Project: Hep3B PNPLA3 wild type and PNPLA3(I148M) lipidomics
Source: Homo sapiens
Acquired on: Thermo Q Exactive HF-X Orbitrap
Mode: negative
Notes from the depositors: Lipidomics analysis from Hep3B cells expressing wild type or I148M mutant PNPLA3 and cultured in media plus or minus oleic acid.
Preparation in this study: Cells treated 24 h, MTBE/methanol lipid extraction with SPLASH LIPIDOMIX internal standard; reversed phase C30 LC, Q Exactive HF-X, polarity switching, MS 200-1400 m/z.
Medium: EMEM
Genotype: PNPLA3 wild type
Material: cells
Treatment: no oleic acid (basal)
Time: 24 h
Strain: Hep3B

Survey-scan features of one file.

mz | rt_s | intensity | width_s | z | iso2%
212.8813 | 43 | 4.3e4 | 34 | - | -
210.8836 | 45 | 5.7e4 | 36 | - | -
380.0822 | 49 | 9.4e4 | 5 | - | -
222.9779 | 50 | 1.4e5 | 5 | - | -
205.8392 | 50 | 5.8e4 | 3 | - | -
267.0734 | 52 | 3.3e5 | 8 | 1 | -
241.9942 | 52 | 3.0e5 | 6 | - | -
452.9225 | 52 | 2.9e5 | 6 | 1 | -
243.0619 | 52 | 1.9e5 | 9 | 1 | -
306.9189 | 52 | 1.4e5 | 4 | - | -
238.9314 | 52 | 1.3e5 | 4 | - | -
217.9760 | 52 | 1.2e5 | 5 | - | -
231.9918 | 52 | 1.2e5 | 6 | - | -
387.1144 | 52 | 1.1e5 | 6 | 1 | -
249.9635 | 52 | 8.6e4 | 5 | - | -
374.9064 | 52 | 8.4e4 | 4 | - | -
442.8937 | 52 | 8.1e4 | 4 | - | -
578.8689 | 52 | 7.7e4 | 5 | - | -
510.8811 | 52 | 7.5e4 | 4 | - | -
341.1087 | 52 | 7.5e4 | 6 | 1 | -
264.9343 | 52 | 6.1e4 | 4 | - | -
646.8564 | 52 | 6.1e4 | 4 | - | -
332.9216 | 52 | 5.9e4 | 4 | - | -
335.0608 | 52 | 5.5e4 | 4 | - | -
240.9284 | 52 | 5.1e4 | 5 | - | -
308.9157 | 52 | 4.5e4 | 6 | - | -
714.8444 | 52 | 4.1e4 | 9 | - | -
203.0181 | 52 | 4.1e4 | 5 | - | -
250.9645 | 52 | 4.0e4 | 5 | - | -
312.0949 | 53 | 2.5e5 | 11 | 1 | -
588.8973 | 53 | 1.9e5 | 7 | - | -
520.9099 | 53 | 1.9e5 | 8 | 1 | -
298.9428 | 53 | 1.7e5 | 6 | - | -
226.9656 | 53 | 1.5e5 | 7 | 1 | 15
202.9283 | 53 | 1.2e5 | 4 | - | -
656.8852 | 53 | 1.0e5 | 7 | - | -
369.0437 | 53 | 1.0e5 | 7 | 1 | -
289.0677 | 53 | 9.9e4 | 9 | 1 | -
294.9532 | 53 | 7.6e4 | 6 | - | -
724.8727 | 53 | 7.2e4 | 7 | - | -
